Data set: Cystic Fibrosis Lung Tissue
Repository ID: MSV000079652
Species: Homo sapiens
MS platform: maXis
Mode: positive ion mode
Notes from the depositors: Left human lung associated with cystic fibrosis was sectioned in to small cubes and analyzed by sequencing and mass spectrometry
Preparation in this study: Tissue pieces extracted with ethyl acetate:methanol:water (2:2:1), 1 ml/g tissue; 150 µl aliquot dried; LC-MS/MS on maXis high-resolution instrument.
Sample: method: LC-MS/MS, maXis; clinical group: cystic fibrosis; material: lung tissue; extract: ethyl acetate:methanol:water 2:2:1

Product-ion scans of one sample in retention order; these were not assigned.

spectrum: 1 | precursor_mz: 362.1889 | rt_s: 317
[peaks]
143.0847:0.14  254.8783:0.05  277.0969:0.06  289.1695:0.05  291.8767:0.05
300.8601:0.06  305.8523:0.07  330.3755:0.05  362.1878:1.00
//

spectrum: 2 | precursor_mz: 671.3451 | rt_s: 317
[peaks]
129.0880:0.02  136.0708:0.02  226.1525:0.02  311.1464:0.01  487.3756:0.01
570.3273:0.01  583.2719:0.01  613.3349:0.12  614.2797:0.03  614.3367:0.04
615.3701:0.02  669.8044:0.01  671.3477:1.00
//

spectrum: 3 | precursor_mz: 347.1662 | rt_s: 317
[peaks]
260.9117:0.02  300.8792:0.05  302.8828:0.02  306.9087:0.02  322.9029:0.03
326.1549:0.06  329.8664:0.03  344.1463:0.04  345.1393:0.04  347.1656:1.00
//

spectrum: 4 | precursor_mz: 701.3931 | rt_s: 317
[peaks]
129.0997:0.03  210.1667:0.03  699.3713:0.04  701.3934:1.00
//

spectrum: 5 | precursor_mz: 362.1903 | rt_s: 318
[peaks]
143.0815:0.08  161.0564:0.04  233.0556:0.05  269.9030:0.04  289.1337:0.04
290.9000:0.10  292.9059:0.04  320.8830:0.06  329.8857:0.06  331.3888:0.04
332.0955:0.04  333.8617:0.04  359.6559:0.07  360.1890:0.05  362.1923:1.00
//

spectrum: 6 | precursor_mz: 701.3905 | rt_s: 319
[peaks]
226.1202:0.05  517.8854:0.06  701.3980:1.00
//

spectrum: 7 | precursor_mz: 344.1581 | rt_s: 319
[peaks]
183.0800:0.86  226.0965:1.00  261.0322:0.92  311.2260:0.91
//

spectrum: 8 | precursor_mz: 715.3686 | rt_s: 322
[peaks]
137.0333:0.08  215.1407:0.07  351.1817:0.05  498.0940:0.06  657.3276:0.07
657.3663:0.20  658.3570:0.09  659.3530:0.06  712.0527:0.06  713.3548:0.10
715.3768:1.00
//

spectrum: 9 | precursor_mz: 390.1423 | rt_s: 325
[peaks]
110.9755:0.14  135.0492:0.14  141.0128:0.25  151.0722:0.24  153.0907:0.16
171.0001:0.18  187.0050:0.20  193.1224:0.20  194.1323:0.19  195.1349:0.17
199.0213:1.00  223.0723:0.18  262.0713:0.16  275.0668:0.42  277.0700:0.14
284.0741:0.58  293.0734:0.29  346.9072:0.14
//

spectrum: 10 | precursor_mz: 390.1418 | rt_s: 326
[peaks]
115.0398:0.18  152.9866:0.19  159.0844:0.18  187.0122:0.24  193.1245:0.17
194.1290:0.23  195.1253:0.23  196.0060:0.28  199.0204:1.00  205.0652:0.20
241.0508:0.32  263.0394:0.24  275.0682:0.53  284.0702:0.44  293.0747:0.55
294.0715:0.18  303.0943:0.17  321.0847:0.20
//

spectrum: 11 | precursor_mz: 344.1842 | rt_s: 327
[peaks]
135.0349:0.07  151.0743:0.32  158.0687:0.07  159.0393:0.08  174.0667:0.15
189.0886:0.33  192.1008:1.00  193.1070:0.24  201.0136:0.06  212.0407:0.07
241.0568:0.08  249.0901:0.06  281.1024:0.08  296.1346:0.06  297.1116:0.08
327.1559:0.21  328.1542:0.14  344.1799:0.64
//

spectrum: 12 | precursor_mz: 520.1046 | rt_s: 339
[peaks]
168.0725:0.11  176.0205:0.11  203.0321:0.24  205.0292:0.13  206.0265:0.12
289.1022:0.08  297.0619:0.14  324.0711:1.00  325.0592:0.17  325.0747:0.21
326.0627:0.25  342.0746:0.27  343.0717:0.10  344.0868:0.12  345.0764:0.09
498.4844:0.12  507.4937:0.09  518.1111:0.60
//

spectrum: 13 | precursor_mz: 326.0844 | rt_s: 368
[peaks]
164.0223:0.07  170.0799:0.06  183.0614:0.07  209.0614:0.13  221.8645:0.07
223.0710:0.06  244.0306:0.25  245.0438:0.05  246.0379:0.07  249.0846:0.17
250.0683:0.09  250.0913:0.15  285.0478:0.06  286.8768:0.07  290.1104:0.10
291.1160:0.46  292.1219:0.09  326.0814:1.00
//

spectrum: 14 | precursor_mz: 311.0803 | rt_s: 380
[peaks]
108.0450:0.15  110.0319:0.06  154.0608:0.09  156.0138:0.12  156.0717:0.44
157.0766:0.10  173.0603:0.13  245.0752:0.06  245.1008:0.14  258.8911:0.08
260.9080:0.07  269.9050:0.06  276.9081:0.14  277.9102:0.07  286.9466:0.07
290.8886:0.07  294.9137:0.20  311.0770:1.00
//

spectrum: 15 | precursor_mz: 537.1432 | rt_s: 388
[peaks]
143.0811:0.09  160.0434:0.18  162.0451:0.16  165.0618:0.42  171.0438:0.11
171.0627:0.25  174.0625:0.07  182.0208:0.34  239.0340:0.21  270.0775:0.11
340.0629:0.08  350.0963:0.10  358.0701:0.12  398.0764:1.00  399.0555:0.07
399.0838:0.10  466.0918:0.06  469.3776:0.06
//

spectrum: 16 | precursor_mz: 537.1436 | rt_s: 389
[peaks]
160.0396:0.16  162.0580:0.12  165.0623:0.32  171.0525:0.12  174.0459:0.10
177.0937:0.05  180.0332:0.05  182.0230:0.22  183.0293:0.05  239.0445:0.06
270.0810:0.09  296.0741:0.17  324.1003:0.06  350.0956:0.06  358.0513:0.14
398.0757:1.00  399.0486:0.11  399.0833:0.13
//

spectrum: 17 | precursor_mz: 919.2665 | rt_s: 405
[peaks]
565.9713:1.00
//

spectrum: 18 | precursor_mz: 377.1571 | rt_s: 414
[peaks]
181.0103:0.12  199.0215:1.00  200.0222:0.14  215.0772:0.06  276.0729:0.05
377.1562:0.76
//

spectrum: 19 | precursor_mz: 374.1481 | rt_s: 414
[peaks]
98.9736:0.15  110.9705:0.18  141.0214:0.19  152.9820:0.16  170.9931:0.15
181.0081:0.16  187.0068:0.41  196.0119:0.31  197.0643:0.17  199.0218:1.00
206.0686:0.18  214.9854:0.13  215.0747:0.36  264.0713:0.12  267.0650:0.28
276.0739:0.92  285.0782:0.54  305.1101:0.19
//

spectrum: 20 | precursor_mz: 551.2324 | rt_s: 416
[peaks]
115.0398:0.08  141.0176:0.11  170.9962:0.08  187.0035:0.07  196.0107:0.09
206.0702:0.13  214.9864:0.07  215.0737:0.20  267.0687:0.11  276.0730:0.31
284.0293:0.08  285.0797:1.00  286.0810:0.09  294.0877:0.21  365.1417:0.08
374.1476:0.54  374.6500:0.19  375.1480:0.07
//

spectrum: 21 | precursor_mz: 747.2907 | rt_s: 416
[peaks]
186.9914:0.53  214.9851:0.56  232.9987:0.53  275.0052:0.31  330.9893:0.49
349.0053:0.24  391.0172:0.26  393.1177:0.62  402.1270:0.78  411.1277:0.23
481.1377:0.47  482.1301:0.21  551.1444:0.61  569.1506:1.00  570.1619:0.90
570.2039:0.67  570.7036:0.56  747.2841:0.40
//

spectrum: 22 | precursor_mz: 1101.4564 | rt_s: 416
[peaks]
330.9963:0.38  391.0159:0.32  393.1217:0.72  402.1292:0.59  403.1264:0.19
411.1323:0.25  481.1440:0.18  509.1407:0.28  551.1492:0.31  569.1567:0.57
570.1423:0.20  570.1761:0.19  570.7128:0.17  747.2834:1.00  747.7832:0.24
748.2925:0.52  749.2994:0.17  1101.4634:0.23
//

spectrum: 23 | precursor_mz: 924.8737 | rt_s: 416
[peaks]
384.1097:0.06  393.1224:0.12  402.1290:0.22  403.1324:0.05  481.1298:0.05
570.2085:0.21  570.6673:0.08  570.7150:0.07  747.2888:0.07  747.7640:0.06
748.2797:0.06  922.0120:1.00  923.0129:0.31
//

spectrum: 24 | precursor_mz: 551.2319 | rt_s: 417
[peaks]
141.0175:0.15  196.0145:0.09  196.9732:0.07  197.0629:0.07  206.0704:0.18
214.9870:0.08  215.0740:0.16  267.0695:0.13  276.0747:0.41  284.0301:0.10
285.0804:1.00  287.0851:0.08  294.0854:0.20  305.1017:0.09  365.1449:0.07
374.1485:0.39  375.1212:0.07  393.1272:0.10
//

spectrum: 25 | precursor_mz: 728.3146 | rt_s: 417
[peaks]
187.0060:0.14  196.0121:0.09  199.0202:0.39  206.0685:0.09  215.0743:0.12
264.0710:0.09  267.0678:0.20  276.0747:0.32  285.0811:0.56  373.0964:0.23
374.1474:1.00  374.6507:0.49  375.1466:0.10  377.1565:0.94  378.1556:0.21
393.1217:0.10  462.1669:0.13  462.6702:0.15
//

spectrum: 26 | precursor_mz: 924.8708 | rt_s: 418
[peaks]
322.0808:0.05  393.1061:0.09  394.1285:0.05  402.1300:0.17  403.1309:0.05
570.2105:0.07  570.7116:0.07  747.7780:0.05  748.2942:0.04  922.0068:1.00
923.0172:0.33
//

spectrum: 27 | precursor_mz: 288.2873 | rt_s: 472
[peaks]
106.0863:0.06  193.9319:0.03  203.9019:0.04  208.1303:0.03  245.1393:0.03
254.1437:0.07  262.9315:0.04  271.9062:0.03  272.1441:0.04  288.2876:1.00
//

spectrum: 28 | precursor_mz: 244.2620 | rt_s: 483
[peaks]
185.8923:0.04  195.9354:0.04  212.9144:0.04  221.9296:0.04  230.9182:0.06
230.9246:0.07  239.9346:0.04  244.2628:1.00
//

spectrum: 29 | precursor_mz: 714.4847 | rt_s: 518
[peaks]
252.2580:0.10  253.2578:0.10  264.2496:0.16  282.2751:0.98  283.2751:0.20
284.2766:0.05  300.2881:1.00  301.2918:0.20  714.4775:0.16
//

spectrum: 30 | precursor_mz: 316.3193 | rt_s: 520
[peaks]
106.0838:0.13  198.9375:0.09  255.0935:0.05  260.9109:0.09  296.9180:0.07
316.3157:1.00
//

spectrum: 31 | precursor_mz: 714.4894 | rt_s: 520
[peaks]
119.0844:0.07  252.2599:0.23  253.2715:0.08  265.2712:0.08  282.2757:1.00
283.2793:0.27  300.2866:0.73  301.2870:0.23  437.1849:0.07  714.4974:0.15
//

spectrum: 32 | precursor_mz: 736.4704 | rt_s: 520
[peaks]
184.0708:0.10  437.1921:1.00  438.1860:0.27  439.2091:0.05  733.5833:0.04
734.5449:0.05
//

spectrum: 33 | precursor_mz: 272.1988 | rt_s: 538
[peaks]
120.0484:0.02  136.9226:0.01  136.9375:0.03  159.0681:0.21  160.0710:0.05
168.0879:0.02  172.0748:0.14  173.0740:0.04  184.0757:0.07  185.0827:0.04
186.0882:0.03  198.0808:0.01  198.0943:0.01  212.9058:0.02  221.9194:0.02
230.9212:0.01  270.1813:0.17  272.1998:1.00
//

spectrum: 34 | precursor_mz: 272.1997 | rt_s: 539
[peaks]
120.0479:0.01  136.9353:0.03  146.0609:0.02  158.0562:0.01  159.0674:0.21
160.0732:0.05  161.0747:0.01  172.0752:0.13  173.0741:0.04  174.0853:0.02
184.0755:0.06  185.0788:0.02  186.0904:0.02  230.9225:0.01  242.1561:0.01
248.9278:0.02  270.1823:0.11  272.2004:1.00
//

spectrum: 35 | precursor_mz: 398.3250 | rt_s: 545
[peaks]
109.0998:0.04  163.0189:0.04  184.0750:0.06  196.9112:0.04  295.1873:0.04
321.2101:0.04  337.2120:0.05  339.2386:0.06  377.9055:0.04  387.7661:0.04
398.3230:1.00
//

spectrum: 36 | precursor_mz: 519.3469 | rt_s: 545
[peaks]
104.1058:0.11  184.0721:0.30  185.0788:0.09  337.2453:0.07  337.2771:0.09
451.4969:0.06  480.4792:0.11  489.4920:0.10  498.4960:0.09  504.2389:0.05
504.2765:0.07  507.4641:0.05  507.5037:0.12  519.3499:1.00
//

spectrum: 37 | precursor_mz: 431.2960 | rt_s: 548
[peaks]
163.0164:0.05  311.1880:0.07  316.8230:0.05  321.2000:0.05  339.2133:0.06
350.8463:0.08  368.8577:0.08  385.7605:0.10  431.2931:1.00
//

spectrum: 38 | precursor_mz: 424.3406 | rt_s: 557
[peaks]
136.9262:0.03  144.0974:0.08  148.1270:0.03  162.1229:0.03  162.9458:0.04
295.1881:0.04  313.1979:0.04  328.8781:0.04  337.1714:0.03  337.1997:0.03
341.1813:0.03  343.1885:0.08  346.8589:0.05  360.8557:0.03  365.2681:0.03
367.1898:0.09  383.8559:0.03  424.3430:1.00
//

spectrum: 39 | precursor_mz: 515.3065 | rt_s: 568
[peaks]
104.1052:0.69  146.9809:0.16  162.9416:0.07  184.0697:0.10  203.0493:0.07
212.0481:0.05  313.2725:0.23  314.2780:0.07  415.2197:0.08  449.2085:0.06
459.2473:0.76  460.2465:0.08  467.2015:0.06  475.1944:0.06  478.2543:0.06
478.3194:0.10  485.7589:0.08  515.3116:1.00
//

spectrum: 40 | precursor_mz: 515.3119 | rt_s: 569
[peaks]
104.1059:0.36  146.9805:0.13  162.9446:0.07  176.9758:0.03  180.9578:0.04
184.0748:0.07  240.0977:0.04  295.1903:0.03  313.2733:0.20  415.2151:0.05
431.1866:0.04  449.1959:0.04  459.2450:0.46  460.2525:0.09  467.2171:0.04
478.3208:0.09  485.7726:0.03  515.3127:1.00
//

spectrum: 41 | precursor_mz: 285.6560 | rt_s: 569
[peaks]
104.1057:0.30  112.9884:0.48  136.9325:0.40  154.9326:0.17  158.0417:0.23
162.9433:0.49  180.9561:0.30  184.0699:1.00  192.9558:0.28  210.9698:0.14
240.0946:0.38  259.1513:0.13  260.9039:0.12  267.7447:0.22  268.1490:0.31
268.2896:0.19  276.7318:0.22  277.1558:0.56
//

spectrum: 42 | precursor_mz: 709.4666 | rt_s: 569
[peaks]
104.0982:0.12  184.0724:0.06  561.1526:0.05  664.2004:0.05  664.2503:0.14
666.2467:0.07  705.4880:0.05  706.5330:0.06  709.4711:1.00
//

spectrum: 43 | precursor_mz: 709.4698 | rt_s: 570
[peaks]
104.1017:0.04  125.0043:0.09  184.0724:0.11  185.0626:0.04  482.7260:0.06
518.3224:0.05  534.2833:0.04  579.0875:0.05  664.2505:0.06  706.5452:0.07
707.4675:0.05  707.5522:0.07  709.4682:1.00
//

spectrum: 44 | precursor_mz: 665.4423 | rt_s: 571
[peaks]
104.1060:0.09  146.9887:0.05  313.2774:0.04  496.3242:0.03  518.3200:0.07
665.4346:1.00
//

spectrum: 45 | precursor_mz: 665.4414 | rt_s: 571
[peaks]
104.1014:0.09  518.3002:0.05  534.2680:0.07  665.4406:1.00
//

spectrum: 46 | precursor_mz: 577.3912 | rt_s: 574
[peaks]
104.1034:0.05  162.9448:0.03  180.9403:0.06  184.0755:0.03  419.8257:0.03
495.7475:0.03  577.3890:1.00
//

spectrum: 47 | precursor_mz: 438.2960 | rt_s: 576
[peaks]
155.0086:0.08  163.0220:0.03  210.9707:0.04  266.2809:0.35  267.2804:0.06
284.2921:0.20  285.3040:0.06  286.2931:0.03  299.2628:0.03  364.2659:0.05
365.2541:0.02  378.8688:0.03  395.2436:0.05  397.2610:0.06  420.2853:0.17
421.2548:0.04  422.2969:0.04  438.2963:1.00
//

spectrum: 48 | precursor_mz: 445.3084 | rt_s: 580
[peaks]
240.0298:0.05  304.9502:0.05  310.0773:0.05  331.2036:0.05  337.1995:0.11
338.1183:0.05  339.2229:0.08  355.8441:0.05  399.7627:0.04  445.3093:1.00
//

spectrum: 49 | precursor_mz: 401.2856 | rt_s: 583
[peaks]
125.0006:0.05  162.9407:0.05  192.9606:0.05  294.1728:0.03  295.1625:0.03
295.1872:0.08  313.1894:0.05  319.1879:0.05  321.2057:0.07  322.2002:0.04
337.2095:0.06  338.1023:0.06  339.2163:0.11  341.2616:0.04  357.2231:0.04
369.1939:0.04  401.2848:1.00
//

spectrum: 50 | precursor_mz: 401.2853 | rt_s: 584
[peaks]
124.9912:0.07  184.0703:0.08  281.1477:0.04  295.1640:0.04  295.2000:0.06
313.2065:0.06  319.1955:0.04  322.2241:0.05  334.0620:0.04  339.2239:0.15
351.1364:0.04  357.2434:0.05  401.2874:1.00
//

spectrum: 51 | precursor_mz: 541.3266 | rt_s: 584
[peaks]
104.1059:0.62  146.9836:0.41  184.0703:0.26  339.2888:0.32  476.2404:0.10
480.4889:0.11  485.2609:1.00  489.4955:0.13  492.2889:0.10  498.4416:0.16
498.4999:0.26  504.3375:0.25  505.3572:0.10  507.4974:0.10  509.9918:0.17
518.9459:0.11  522.3430:0.15  541.3276:0.79
//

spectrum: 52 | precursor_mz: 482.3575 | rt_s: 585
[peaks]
104.1053:0.33  105.1077:0.04  124.9953:0.18  163.0110:0.04  166.0631:0.07
184.0713:0.28  339.2812:0.07  480.3344:0.18  482.3539:1.00
//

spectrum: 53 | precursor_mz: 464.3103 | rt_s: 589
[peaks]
136.9299:0.07  155.0075:0.06  198.0515:0.05  223.9529:0.04  292.2960:0.30
293.3040:0.10  294.3098:0.05  301.9044:0.04  311.3151:0.11  390.2921:0.10
401.1801:0.05  417.7894:0.04  446.2915:0.12  447.2885:0.13  452.2290:0.07
461.7803:0.09  464.3052:1.00
//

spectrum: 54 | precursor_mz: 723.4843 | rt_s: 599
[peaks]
110.0987:0.04  121.1035:0.06  129.0527:0.04  184.0766:0.24  189.1614:0.05
266.2807:0.04  279.2674:0.05  361.2636:0.09  362.2542:0.05  362.2791:0.05
364.2459:0.12  365.2596:0.06  484.2648:0.07  583.4567:0.05  583.5036:0.11
720.5720:0.04  721.5792:0.06  723.4847:1.00
//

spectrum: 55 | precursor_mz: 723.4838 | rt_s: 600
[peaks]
124.9891:0.05  133.0883:0.04  135.1116:0.04  184.0765:0.11  266.2865:0.05
313.2644:0.03  361.2691:0.10  362.2678:0.06  364.2597:0.09  484.2807:0.07
583.4899:0.09  584.5095:0.03  720.5704:0.05  720.6031:0.04  721.5167:0.07
723.4808:1.00
//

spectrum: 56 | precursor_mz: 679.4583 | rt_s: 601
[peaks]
184.0748:0.03  530.3397:0.02  679.4601:1.00
//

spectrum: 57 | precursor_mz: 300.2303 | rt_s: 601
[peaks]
118.9138:0.05  136.9317:0.07  159.0591:0.20  172.0756:0.15  173.0609:0.06
184.0762:0.08  185.0834:0.09  194.9026:0.07  258.9174:0.09  290.1561:0.06
298.2144:0.13  300.2333:1.00
//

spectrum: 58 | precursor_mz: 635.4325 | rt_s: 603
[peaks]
635.2072:0.06  635.4339:1.00
//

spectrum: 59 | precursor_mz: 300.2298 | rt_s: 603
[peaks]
159.0696:0.18  160.0616:0.08  172.0769:0.12  173.0842:0.07  184.0672:0.08
185.0812:0.08  212.9189:0.09  230.9110:0.07  230.9375:0.09  248.9288:0.08
258.9237:0.05  298.2113:0.15  300.2288:1.00
//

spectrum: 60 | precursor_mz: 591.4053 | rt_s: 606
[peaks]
104.1108:0.02  184.0673:0.03  591.4083:1.00
//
